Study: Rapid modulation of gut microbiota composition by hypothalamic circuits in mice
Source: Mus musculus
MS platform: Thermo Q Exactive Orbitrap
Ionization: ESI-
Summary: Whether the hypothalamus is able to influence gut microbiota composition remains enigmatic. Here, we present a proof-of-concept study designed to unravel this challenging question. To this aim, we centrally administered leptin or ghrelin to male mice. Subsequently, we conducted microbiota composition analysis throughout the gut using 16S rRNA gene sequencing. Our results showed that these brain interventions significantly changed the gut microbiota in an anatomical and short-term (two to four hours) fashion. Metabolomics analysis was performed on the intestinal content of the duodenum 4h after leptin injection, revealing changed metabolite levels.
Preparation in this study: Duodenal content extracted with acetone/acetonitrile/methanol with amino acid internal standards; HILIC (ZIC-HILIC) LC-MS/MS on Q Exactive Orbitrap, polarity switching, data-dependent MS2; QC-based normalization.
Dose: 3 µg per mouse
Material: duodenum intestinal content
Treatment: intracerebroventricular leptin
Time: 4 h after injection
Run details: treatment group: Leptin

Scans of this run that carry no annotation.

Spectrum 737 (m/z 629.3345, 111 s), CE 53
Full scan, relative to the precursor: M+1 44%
629.340 100
453.303 42
409.313 40
71.014 34
59.014 29
545.331 23
252.312 20
91.991 19
212.028 18
74.088 17
73.899 15

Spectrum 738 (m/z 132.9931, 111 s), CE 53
68.996 100
91.990 16
93.394 12
125.945 11
61.323 11
71.242 11
64.135 10
79.510 10

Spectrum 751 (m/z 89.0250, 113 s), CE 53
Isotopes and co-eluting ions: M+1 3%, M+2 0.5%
89.025 100
71.014 3
87.009 3

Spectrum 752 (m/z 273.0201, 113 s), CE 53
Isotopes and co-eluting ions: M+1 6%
68.996 100
89.025 32
112.987 16
182.991 3
58.919 2

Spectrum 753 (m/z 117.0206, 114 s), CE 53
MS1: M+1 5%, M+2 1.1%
74.033 100
73.030 37
100.013 13

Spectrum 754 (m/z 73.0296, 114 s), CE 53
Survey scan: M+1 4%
73.030 100
62.435 1

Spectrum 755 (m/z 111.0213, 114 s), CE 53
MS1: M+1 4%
111.021 100
91.994 3
91.989 3
79.958 2

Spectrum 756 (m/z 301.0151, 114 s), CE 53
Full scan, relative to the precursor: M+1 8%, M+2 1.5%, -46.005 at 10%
73.030 100
117.021 54
68.996 17
99.010 9
78.959 3
135.861 2
91.992 2

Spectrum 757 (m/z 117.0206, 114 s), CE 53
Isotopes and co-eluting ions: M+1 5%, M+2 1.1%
73.030 100
75.034 93
101.014 12
74.033 9
79.950 3
75.979 3

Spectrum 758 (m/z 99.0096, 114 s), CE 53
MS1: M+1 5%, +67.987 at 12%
99.010 100
91.993 38
57.976 32
55.019 31
71.014 13

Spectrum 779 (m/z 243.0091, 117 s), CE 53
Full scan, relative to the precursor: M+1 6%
142.068 100
57.976 72
74.025 70
58.975 42

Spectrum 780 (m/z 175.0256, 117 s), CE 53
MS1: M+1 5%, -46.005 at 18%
59.014 100
71.014 96
91.990 75
73.868 38
57.721 29
70.395 29
50.636 29
54.468 28
